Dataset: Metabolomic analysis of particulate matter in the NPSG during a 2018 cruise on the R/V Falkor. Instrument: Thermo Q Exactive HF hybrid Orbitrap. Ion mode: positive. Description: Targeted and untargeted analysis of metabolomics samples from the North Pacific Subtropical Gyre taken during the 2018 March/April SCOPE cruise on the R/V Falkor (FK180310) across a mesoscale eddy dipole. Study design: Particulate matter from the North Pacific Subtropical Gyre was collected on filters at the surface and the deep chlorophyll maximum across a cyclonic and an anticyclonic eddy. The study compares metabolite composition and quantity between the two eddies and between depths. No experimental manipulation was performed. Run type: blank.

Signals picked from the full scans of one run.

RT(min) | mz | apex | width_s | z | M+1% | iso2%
11.41 | 228.019 | 4.0e4 | 9 | - | - | -
11.41 | 544.939 | 3.2e4 | 16 | - | - | -
11.42 | 354.059 | 9.4e4 | 25 | - | - | -
11.42 | 99.041 | 5.5e4 | 171 | - | - | -
11.42 | 140.081 | 3.9e4 | 10 | - | - | -
11.42 | 183.138 | 3.9e4 | 40 | - | - | -
11.42 | 130.967 | 3.5e4 | 8 | - | - | -
11.42 | 74.072 | 3.3e4 | 9 | - | - | -
11.44 | 416.051 | 6.4e4 | 28 | - | - | -
11.44 | 179.054 | 3.9e4 | 6 | - | - | -
11.45 | 64.016 | 5.0e4 | 210 | - | - | -
11.45 | 220.118 | 3.9e4 | 16 | - | - | -
11.47 | 101.985 | 8.0e4 | 215 | - | - | -
11.47 | 130.097 | 7.7e4 | 7 | - | - | -
11.47 | 140.082 | 6.1e4 | 14 | - | - | -
11.47 | 112.087 | 5.2e4 | 21 | - | - | -
11.47 | 353.981 | 4.8e4 | 155 | - | - | -
11.48 | 173.081 | 5.9e4 | 76 | - | - | -
11.48 | 253.965 | 3.1e4 | 26 | - | - | -
11.50 | 438.998 | 5.9e4 | 98 | - | - | -
11.50 | 147.117 | 3.7e4 | 5 | - | - | -
11.50 | 113.096 | 3.3e4 | 11 | - | - | -
11.51 | 159.076 | 4.6e4 | 11 | - | - | -
11.53 | 163.133 | 4.2e4 | 12 | - | - | -
11.54 | 176.103 | 6.2e4 | 9 | - | - | -
11.54 | 253.180 | 4.0e4 | 35 | - | - | -
11.54 | 72.045 | 3.8e4 | 7 | - | - | -
11.54 | 350.017 | 3.8e4 | 8 | - | - | -
11.54 | 191.957 | 3.8e4 | 22 | - | - | -
11.56 | 163.112 | 4.0e4 | 48 | - | - | -
11.57 | 408.223 | 3.7e4 | 6 | - | - | -
11.57 | 310.988 | 3.2e4 | 10 | - | - | -
11.59 | 439.995 | 4.3e4 | 35 | - | - | -
11.59 | 183.138 | 3.4e4 | 6 | - | - | -
11.59 | 246.134 | 3.3e4 | 10 | - | - | -
11.59 | 352.196 | 3.2e4 | 15 | - | - | -
11.60 | 314.997 | 2.1e5 | 212 | - | - | -
11.60 | 130.933 | 7.0e4 | 210 | - | - | -
11.60 | 210.113 | 3.9e4 | 24 | - | - | -
11.60 | 350.181 | 3.6e4 | 9 | - | - | -
11.60 | 251.128 | 3.4e4 | 8 | - | - | -
11.60 | 141.139 | 3.2e4 | 8 | - | - | -
11.60 | 382.243 | 3.1e4 | 17 | - | - | -
11.62 | 231.983 | 2.5e5 | 208 | - | - | -
11.62 | 221.023 | 7.1e4 | 204 | - | - | -
11.62 | 234.185 | 5.5e4 | 18 | - | - | -
11.62 | 502.915 | 5.0e4 | 187 | - | - | -
11.62 | 302.160 | 4.1e4 | 50 | - | - | -
11.62 | 112.062 | 3.8e4 | 12 | - | - | -
11.62 | 266.160 | 3.4e4 | 8 | - | - | -
11.62 | 212.074 | 3.3e4 | 6 | - | - | -
11.62 | 138.103 | 3.3e4 | 8 | - | - | -
11.63 | 180.044 | 2.2e5 | 208 | - | - | -
11.63 | 167.067 | 1.4e5 | 187 | - | - | -
11.63 | 207.073 | 6.0e4 | 97 | - | - | -
11.63 | 254.999 | 3.8e4 | 26 | - | - | -
11.63 | 209.154 | 3.4e4 | 21 | - | - | -
11.65 | 160.012 | 2.1e5 | 212 | - | - | -
11.65 | 173.992 | 1.3e5 | 213 | - | - | -
11.65 | 216.005 | 1.2e5 | 192 | - | - | -
11.65 | 130.050 | 1.1e5 | 14 | - | - | -
11.65 | 84.045 | 1.0e5 | 15 | - | - | -
11.65 | 302.196 | 4.0e4 | 36 | - | - | -
11.65 | 127.112 | 3.8e4 | 47 | - | - | -
11.65 | 108.081 | 3.8e4 | 27 | - | - | -
11.65 | 278.212 | 3.7e4 | 12 | - | - | -
11.65 | 153.077 | 3.6e4 | 22 | - | - | -
11.65 | 201.021 | 3.3e4 | 16 | - | - | -
11.66 | 371.187 | 9.4e4 | 13 | - | - | -
11.66 | 95.050 | 7.2e4 | 76 | - | - | -
11.66 | 227.317 | 3.7e4 | 30 | - | - | -
11.66 | 222.149 | 3.4e4 | 11 | - | - | -
11.68 | 418.160 | 1.8e5 | 11 | - | - | -
11.68 | 202.180 | 4.3e4 | 22 | - | - | -
11.68 | 74.072 | 4.1e4 | 35 | - | - | -
11.68 | 229.107 | 3.7e4 | 19 | - | - | -
11.69 | 149.082 | 3.7e4 | 9 | - | - | -
11.69 | 163.133 | 3.4e4 | 7 | - | - | -
11.69 | 113.096 | 3.2e4 | 8 | - | - | -
11.69 | 147.117 | 3.2e4 | 8 | - | - | -
11.69 | 341.196 | 3.1e4 | 9 | - | - | -
11.71 | 90.092 | 7.0e4 | 259 | - | - | -
11.71 | 137.984 | 4.2e4 | 35 | - | - | -
11.71 | 292.139 | 3.2e4 | 10 | - | - | -
11.72 | 258.134 | 4.7e4 | 108 | - | - | -
11.72 | 251.128 | 4.1e4 | 8 | - | - | -
11.72 | 72.045 | 3.6e4 | 15 | - | - | -
11.74 | 396.037 | 3.5e4 | 44 | - | - | -
11.75 | 123.007 | 6.8e4 | 209 | - | - | -
11.75 | 274.165 | 5.9e4 | 231 | - | - | -
11.75 | 332.207 | 4.2e4 | 36 | - | - | -
11.75 | 228.123 | 3.4e4 | 10 | - | - | -
11.75 | 327.001 | 3.2e4 | 10 | - | - | -
11.75 | 83.086 | 3.2e4 | 9 | - | - | -
11.75 | 203.092 | 3.1e4 | 10 | - | - | -
11.77 | 101.108 | 4.2e4 | 21 | - | - | -
11.77 | 135.102 | 3.6e4 | 45 | - | - | -
11.77 | 159.065 | 3.4e4 | 10 | - | - | -
11.77 | 114.055 | 3.4e4 | 11 | - | - | -
11.77 | 225.148 | 3.1e4 | 15 | - | - | -
11.79 | 85.065 | 3.2e4 | 52 | - | - | -
11.80 | 154.948 | 4.1e4 | 34 | - | - | -
11.80 | 140.067 | 3.9e4 | 124 | - | - | -
11.80 | 98.069 | 3.7e4 | 79 | - | - | -
11.80 | 210.097 | 3.6e4 | 24 | - | - | -
11.82 | 278.160 | 1.2e5 | 222 | - | - | -
11.82 | 279.001 | 6.4e4 | 126 | - | - | -
11.82 | 119.036 | 4.6e4 | 55 | - | - | -
11.82 | 370.991 | 4.1e4 | 12 | - | - | -
11.82 | 160.097 | 3.9e4 | 16 | - | - | -
11.82 | 172.133 | 3.3e4 | 7 | - | - | -
11.82 | 213.972 | 3.1e4 | 8 | - | - | -
11.83 | 100.113 | 8.8e4 | 227 | - | - | -
11.83 | 392.228 | 5.7e4 | 243 | - | - | -
11.83 | 352.196 | 3.7e4 | 14 | - | - | -
11.83 | 220.118 | 3.1e4 | 23 | - | - | -
11.85 | 183.032 | 4.6e4 | 25 | - | - | -
11.85 | 346.222 | 4.0e4 | 10 | - | - | -
11.85 | 130.967 | 3.9e4 | 13 | - | - | -
11.85 | 104.908 | 3.3e4 | 10 | - | - | -
11.85 | 207.102 | 3.2e4 | 5 | - | - | -
11.86 | 280.002 | 3.2e4 | 8 | - | - | -
11.88 | 152.107 | 4.1e4 | 31 | - | - | -
11.88 | 147.117 | 3.7e4 | 5 | - | - | -
11.89 | 83.039 | 5.0e4 | 34 | - | - | -
11.91 | 83.050 | 3.4e4 | 16 | - | - | -
11.91 | 103.087 | 3.1e4 | 7 | - | - | -
11.92 | 107.050 | 3.8e4 | 12 | - | - | -
11.94 | 120.033 | 5.1e4 | 213 | - | - | -
11.94 | 140.082 | 5.0e4 | 18 | - | - | -
11.94 | 231.123 | 3.6e4 | 18 | - | - | -
11.94 | 228.019 | 3.6e4 | 48 | - | - | -
11.94 | 396.037 | 3.5e4 | 14 | - | - | -
11.94 | 154.123 | 3.2e4 | 11 | - | - | -
11.95 | 157.028 | 8.1e4 | 307 | - | - | -
11.95 | 136.076 | 4.4e4 | 98 | - | - | -
11.95 | 134.045 | 3.5e4 | 7 | - | - | -
11.95 | 543.941 | 3.3e4 | 18 | - | - | -
11.97 | 90.055 | 3.8e4 | 38 | - | - | -
11.97 | 177.091 | 3.4e4 | 7 | - | - | -
11.98 | 98.995 | 8.1e4 | 216 | - | - | -
11.98 | 228.232 | 4.0e4 | 38 | - | - | -
11.98 | 80.980 | 3.5e4 | 18 | - | - | -
12.00 | 151.112 | 7.8e4 | 434 | - | - | -
12.00 | 146.129 | 4.9e4 | 33 | - | - | -
12.00 | 266.160 | 4.3e4 | 23 | - | - | -
12.00 | 306.155 | 3.9e4 | 136 | - | - | -
12.00 | 227.316 | 3.7e4 | 39 | - | - | -
12.00 | 203.092 | 3.6e4 | 14 | - | - | -
12.01 | 648.885 | 3.7e4 | 21 | - | - | -
12.01 | 289.984 | 3.4e4 | 17 | - | - | -
12.01 | 350.181 | 3.4e4 | 19 | - | - | -
12.01 | 315.999 | 3.3e4 | 38 | - | - | -
12.03 | 248.149 | 1.0e5 | 433 | - | - | -
12.03 | 499.951 | 4.3e4 | 27 | - | - | -
12.03 | 222.149 | 4.1e4 | 23 | - | - | -
12.03 | 202.180 | 3.8e4 | 20 | - | - | -
12.03 | 297.170 | 3.3e4 | 15 | - | - | -
12.04 | 501.914 | 8.1e4 | 205 | - | - | -
12.04 | 649.883 | 5.0e4 | 42 | - | - | -
12.04 | 98.097 | 3.6e4 | 49 | - | - | -
12.04 | 187.144 | 3.5e4 | 5 | - | - | -
12.04 | 456.959 | 3.2e4 | 7 | - | - | -
12.04 | 202.108 | 3.1e4 | 15 | - | - | -
12.06 | 647.883 | 4.4e4 | 24 | - | - | -
12.06 | 163.133 | 4.1e4 | 43 | - | - | -
12.06 | 332.207 | 3.8e4 | 57 | - | - | -
12.06 | 228.069 | 3.8e4 | 39 | - | - | -
12.06 | 152.047 | 3.7e4 | 15 | - | - | -
12.06 | 249.185 | 3.7e4 | 20 | - | - | -
12.06 | 201.021 | 3.6e4 | 5 | - | - | -
12.06 | 354.978 | 3.5e4 | 12 | - | - | -
12.10 | 120.973 | 3.6e4 | 6 | - | - | -
12.12 | 438.998 | 4.3e4 | 33 | - | - | -
12.12 | 273.133 | 3.6e4 | 52 | - | - | -
12.13 | 143.011 | 8.1e4 | 205 | - | - | -
12.13 | 284.988 | 8.1e4 | 210 | - | - | -
12.13 | 142.048 | 4.1e4 | 18 | - | - | -
12.13 | 97.040 | 3.9e4 | 35 | - | - | -
12.13 | 225.148 | 3.6e4 | 20 | - | - | -
12.15 | 288.180 | 5.6e4 | 99 | - | - | -
12.15 | 280.175 | 3.9e4 | 6 | - | - | -
12.15 | 135.102 | 3.8e4 | 27 | - | - | -
12.15 | 65.012 | 3.5e4 | 78 | - | - | -
12.15 | 302.196 | 3.4e4 | 26 | - | - | -
12.15 | 366.212 | 3.1e4 | 24 | - | - | -
12.16 | 204.123 | 8.9e4 | 446 | - | - | -
12.16 | 139.087 | 3.5e4 | 25 | - | - | -
12.16 | 179.143 | 3.5e4 | 18 | - | - | -
12.16 | 184.181 | 3.1e4 | 10 | - | - | -
12.18 | 191.957 | 4.1e4 | 28 | - | - | -
12.18 | 137.984 | 4.0e4 | 55 | - | - | -
12.18 | 103.087 | 3.2e4 | 6 | - | - | -
12.19 | 171.959 | 6.6e4 | 205 | - | - | -
12.19 | 320.170 | 3.6e4 | 23 | - | - | -
12.19 | 178.123 | 3.6e4 | 31 | - | - | -
12.19 | 354.978 | 3.4e4 | 24 | - | - | -
12.19 | 456.959 | 3.2e4 | 6 | - | - | -
12.21 | 228.123 | 3.6e4 | 30 | - | - | -
12.21 | 119.036 | 3.5e4 | 9 | - | - | -
12.22 | 179.997 | 5.6e4 | 206 | - | - | -
12.22 | 87.056 | 4.9e4 | 121 | - | - | -
12.22 | 269.175 | 4.0e4 | 7 | - | - | -
12.22 | 127.112 | 3.5e4 | 35 | - | - | -
12.22 | 177.091 | 3.4e4 | 12 | - | - | -
12.24 | 101.108 | 3.3e4 | 29 | - | - | -
12.25 | 649.883 | 4.0e4 | 34 | - | - | -
12.25 | 261.133 | 3.5e4 | 34 | - | - | -
12.27 | 203.092 | 3.4e4 | 17 | - | - | -
12.30 | 186.055 | 5.7e4 | 15 | - | - | -
12.30 | 302.160 | 4.0e4 | 20 | - | - | -
12.30 | 346.222 | 3.9e4 | 12 | - | - | -
12.30 | 153.127 | 3.2e4 | 30 | - | - | -
12.32 | 267.061 | 5.3e4 | 15 | - | - | -
12.32 | 149.060 | 5.1e4 | 196 | - | - | -
12.32 | 278.212 | 4.5e4 | 32 | - | - | -
12.32 | 204.066 | 4.2e4 | 8 | - | - | -
12.32 | 139.087 | 4.0e4 | 40 | - | - | -
12.32 | 311.185 | 3.7e4 | 24 | - | - | -
12.32 | 338.217 | 3.2e4 | 7 | - | - | -
12.33 | 227.081 | 1.0e5 | 14 | - | - | -
12.33 | 244.154 | 4.8e4 | 178 | - | - | -
12.33 | 320.170 | 3.9e4 | 24 | - | - | -
12.35 | 222.149 | 3.3e4 | 5 | - | - | -
12.36 | 149.133 | 3.2e4 | 12 | - | - | -
12.38 | 253.180 | 3.8e4 | 36 | - | - | -
12.38 | 199.133 | 3.6e4 | 38 | - | - | -
12.38 | 177.091 | 3.4e4 | 8 | - | - | -
12.39 | 163.112 | 3.7e4 | 18 | - | - | -
12.41 | 227.315 | 3.5e4 | 31 | - | - | -
12.42 | 127.025 | 3.8e4 | 6 | - | - | -
12.42 | 232.191 | 3.5e4 | 11 | - | - | -
12.42 | 187.144 | 3.4e4 | 10 | - | - | -
12.42 | 220.118 | 3.3e4 | 39 | - | - | -
12.42 | 117.102 | 3.1e4 | 19 | - | - | -
12.44 | 313.143 | 4.4e4 | 144 | - | - | -
12.44 | 83.050 | 3.7e4 | 22 | - | - | -
12.44 | 239.164 | 3.3e4 | 35 | - | - | -
12.45 | 173.031 | 8.7e4 | 11 | - | - | -
12.45 | 183.032 | 5.5e4 | 72 | - | - | -
12.45 | 142.048 | 4.3e4 | 13 | - | - | -
12.45 | 143.107 | 3.6e4 | 48 | - | - | -
12.47 | 292.139 | 4.1e4 | 6 | - | - | -
12.47 | 290.196 | 3.7e4 | 64 | - | - | -
12.47 | 411.989 | 3.6e4 | 20 | - | - | -
12.47 | 167.071 | 3.1e4 | 14 | - | - | -
12.48 | 285.030 | 5.7e4 | 128 | - | - | -
12.48 | 277.199 | 4.7e4 | 88 | - | - | -
12.48 | 272.970 | 3.3e4 | 10 | - | - | -
12.50 | 240.998 | 1.3e5 | 206 | - | - | -
12.50 | 153.077 | 3.8e4 | 20 | - | - | -
12.50 | 74.072 | 3.6e4 | 35 | - | - | -
12.50 | 364.196 | 3.6e4 | 31 | - | - | -
12.54 | 499.951 | 4.9e4 | 71 | - | - | -
12.56 | 192.954 | 4.8e4 | 157 | - | - | -
12.56 | 542.940 | 4.7e4 | 60 | - | - | -
12.56 | 544.939 | 3.4e4 | 9 | - | - | -
12.56 | 254.999 | 3.3e4 | 12 | - | - | -
12.56 | 167.093 | 3.3e4 | 8 | - | - | -
12.57 | 154.948 | 3.7e4 | 21 | - | - | -
12.57 | 63.058 | 3.2e4 | 7 | - | - | -
12.62 | 223.987 | 6.2e4 | 203 | - | - | -
12.62 | 416.978 | 4.2e4 | 34 | - | - | -
12.63 | 228.069 | 4.4e4 | 19 | - | - | -
12.63 | 309.991 | 3.1e4 | 8 | - | - | -
12.65 | 239.985 | 8.3e4 | 205 | - | - | -
12.65 | 454.961 | 5.5e4 | 69 | - | - | -
12.65 | 152.047 | 4.0e4 | 32 | - | - | -
12.65 | 396.037 | 3.8e4 | 16 | - | - | -
12.65 | 253.965 | 3.7e4 | 46 | - | - | -
12.66 | 251.128 | 3.8e4 | 20 | - | - | -
12.66 | 115.095 | 3.4e4 | 15 | - | - | -
12.66 | 269.175 | 3.2e4 | 24 | - | - | -
12.66 | 253.952 | 3.1e4 | 14 | - | - | -
12.69 | 96.958 | 5.6e4 | 161 | - | - | -
12.69 | 112.062 | 4.5e4 | 7 | - | - | -
12.69 | 202.180 | 3.6e4 | 22 | - | - | -
12.69 | 229.107 | 3.5e4 | 28 | - | - | -
12.69 | 290.269 | 3.3e4 | 22 | - | - | -
12.69 | 294.191 | 3.2e4 | 10 | - | - | -
12.71 | 235.913 | 6.0e4 | 196 | - | - | -
12.71 | 439.995 | 3.9e4 | 35 | - | - | -
12.71 | 147.117 | 3.9e4 | 75 | - | - | -
12.71 | 455.961 | 3.8e4 | 21 | - | - | -
12.71 | 177.091 | 3.4e4 | 15 | - | - | -
12.71 | 438.998 | 3.3e4 | 45 | - | - | -
12.71 | 115.557 | 3.2e4 | 23 | - | - | -
12.71 | 394.007 | 3.2e4 | 10 | - | - | -
12.71 | 246.134 | 3.1e4 | 32 | - | - | -
12.71 | 231.123 | 3.1e4 | 26 | - | - | -
12.72 | 137.060 | 3.9e4 | 27 | - | - | -
12.72 | 209.154 | 3.7e4 | 5 | - | - | -
12.72 | 199.133 | 3.6e4 | 20 | - | - | -
12.74 | 415.982 | 3.8e4 | 31 | - | - | -
12.74 | 408.223 | 3.2e4 | 8 | - | - | -
12.74 | 244.191 | 3.1e4 | 16 | - | - | -
12.75 | 316.000 | 4.6e4 | 30 | - | - | -
12.75 | 212.074 | 3.1e4 | 10 | - | - | -
12.77 | 108.081 | 3.7e4 | 57 | - | - | -
12.77 | 234.185 | 3.5e4 | 18 | - | - | -
12.77 | 83.050 | 3.2e4 | 18 | - | - | -
12.80 | 165.128 | 4.0e4 | 17 | - | - | -
12.80 | 370.991 | 3.4e4 | 24 | - | - | -
12.80 | 416.978 | 3.3e4 | 25 | - | - | -
12.82 | 163.033 | 4.7e4 | 107 | - | - | -
12.82 | 287.149 | 3.2e4 | 6 | - | - | -
12.83 | 302.196 | 3.9e4 | 7 | - | - | -
12.86 | 222.149 | 3.2e4 | 7 | - | - | -
12.89 | 85.065 | 3.8e4 | 45 | - | - | -
12.89 | 80.980 | 3.5e4 | 24 | - | - | -
12.89 | 239.164 | 3.4e4 | 13 | - | - | -
12.89 | 84.019 | 3.2e4 | 8 | - | - | -
12.91 | 154.948 | 4.2e4 | 45 | - | - | -
12.91 | 112.085 | 4.0e4 | 25 | - | - | -
12.91 | 382.244 | 3.4e4 | 6 | - | - | -
12.91 | 320.170 | 3.4e4 | 23 | - | - | -
12.91 | 415.982 | 3.1e4 | 5 | - | - | -
12.92 | 228.019 | 4.3e4 | 14 | - | - | -
12.92 | 172.133 | 4.1e4 | 43 | - | - | -
12.92 | 104.908 | 3.7e4 | 75 | - | - | -
12.92 | 212.938 | 3.6e4 | 23 | - | - | -
12.92 | 648.885 | 3.5e4 | 21 | - | - | -
12.92 | 280.175 | 3.4e4 | 19 | - | - | -
12.92 | 280.002 | 3.4e4 | 28 | - | - | -
12.94 | 183.036 | 4.4e4 | 14 | - | - | -
12.94 | 152.047 | 3.9e4 | 7 | - | - | -
12.94 | 247.167 | 3.3e4 | 7 | - | - | -
12.94 | 267.976 | 3.2e4 | 24 | - | - | -
12.95 | 225.148 | 3.2e4 | 10 | - | - | -
12.97 | 269.175 | 4.0e4 | 6 | - | - | -
12.97 | 647.883 | 3.9e4 | 86 | - | - | -
12.97 | 163.133 | 3.5e4 | 30 | - | - | -
12.97 | 244.191 | 3.4e4 | 15 | - | - | -
12.97 | 543.941 | 3.3e4 | 9 | - | - | -
12.97 | 63.058 | 3.1e4 | 6 | - | - | -
13.01 | 278.212 | 3.4e4 | 15 | - | - | -
13.01 | 98.097 | 3.1e4 | 12 | - | - | -
13.03 | 238.988 | 9.3e4 | 164 | - | - | -
13.03 | 340.348 | 4.0e4 | 21 | - | - | -
13.03 | 191.957 | 3.8e4 | 26 | - | - | -
13.03 | 143.107 | 3.6e4 | 43 | - | - | -
13.06 | 280.999 | 4.0e4 | 14 | - | - | -
13.06 | 245.139 | 3.4e4 | 15 | - | - | -
13.09 | 97.040 | 4.1e4 | 37 | - | - | -
13.13 | 125.071 | 2.9e5 | 4 | - | - | -
13.13 | 128.082 | 2.8e5 | 7 | - | - | -
13.13 | 126.066 | 2.8e5 | 4 | - | - | -
13.13 | 109.102 | 2.4e5 | 564 | - | - | -
13.13 | 111.056 | 2.4e5 | 4 | - | - | -
13.13 | 121.101 | 2.4e5 | 406 | - | - | -
13.13 | 99.056 | 2.4e5 | 4 | - | - | -
13.13 | 122.072 | 2.2e5 | 4 | - | - | -
13.13 | 95.061 | 2.1e5 | 4 | - | - | -
13.13 | 131.082 | 2.0e5 | 5 | - | - | -
13.13 | 85.077 | 1.9e5 | 4 | - | - | -
13.13 | 112.076 | 1.9e5 | 281 | - | - | -
13.13 | 89.071 | 1.7e5 | 4 | - | - | -
13.13 | 125.107 | 1.7e5 | 4 | - | - | -
13.13 | 211.133 | 1.7e5 | 390 | - | - | -
13.13 | 75.056 | 1.6e5 | 6 | - | - | -
13.13 | 166.098 | 1.4e5 | 4 | - | - | -
13.13 | 130.086 | 1.4e5 | 410 | - | - | -
13.13 | 152.082 | 1.4e5 | 4 | - | - | -
13.13 | 143.003 | 1.3e5 | 5 | - | - | -
13.13 | 228.196 | 1.3e5 | 104 | - | - | -
13.13 | 104.082 | 1.1e5 | 97 | - | - | -
13.13 | 165.114 | 1.1e5 | 4 | - | - | -
13.13 | 107.086 | 1.0e5 | 559 | - | - | -
13.13 | 96.081 | 9.7e4 | 6 | - | - | -
13.13 | 130.967 | 9.6e4 | 4 | - | - | -
13.13 | 112.051 | 9.3e4 | 5 | - | - | -
13.13 | 228.069 | 7.8e4 | 15 | - | - | -
13.13 | 153.077 | 7.0e4 | 5 | - | - | -
13.13 | 274.274 | 6.9e4 | 12 | - | - | -
13.13 | 88.051 | 6.1e4 | 206 | - | - | -
13.13 | 135.117 | 5.7e4 | 227 | - | - | -
13.13 | 105.954 | 5.7e4 | 194 | - | - | -
13.13 | 165.127 | 5.6e4 | 5 | - | - | -
13.13 | 100.040 | 5.5e4 | 18 | - | - | -
13.13 | 133.101 | 5.1e4 | 183 | - | - | -
13.13 | 183.035 | 4.9e4 | 28 | - | - | -
13.13 | 152.047 | 4.8e4 | 49 | - | - | -
13.13 | 153.074 | 4.7e4 | 45 | - | - | -
13.13 | 84.045 | 4.7e4 | 89 | - | - | -
13.13 | 163.112 | 4.6e4 | 55 | - | - | -
13.13 | 220.118 | 4.5e4 | 40 | - | - | -
13.13 | 210.112 | 4.4e4 | 30 | - | - | -
13.13 | 168.102 | 4.3e4 | 79 | - | - | -
13.13 | 172.097 | 4.2e4 | 113 | - | - | -
13.13 | 178.123 | 4.2e4 | 14 | - | - | -
13.13 | 269.175 | 4.1e4 | 25 | - | - | -
13.13 | 175.112 | 4.1e4 | 5 | - | - | -
13.13 | 72.045 | 3.9e4 | 18 | - | - | -
13.15 | 237.987 | 1.9e5 | 207 | - | - | -
13.15 | 364.197 | 3.4e4 | 19 | - | - | -
13.16 | 127.112 | 3.7e4 | 40 | - | - | -
13.18 | 83.039 | 3.6e4 | 49 | - | - | -
13.19 | 169.134 | 4.5e4 | 57 | - | - | -
13.19 | 439.995 | 3.7e4 | 16 | - | - | -
13.19 | 354.978 | 3.4e4 | 39 | - | - | -
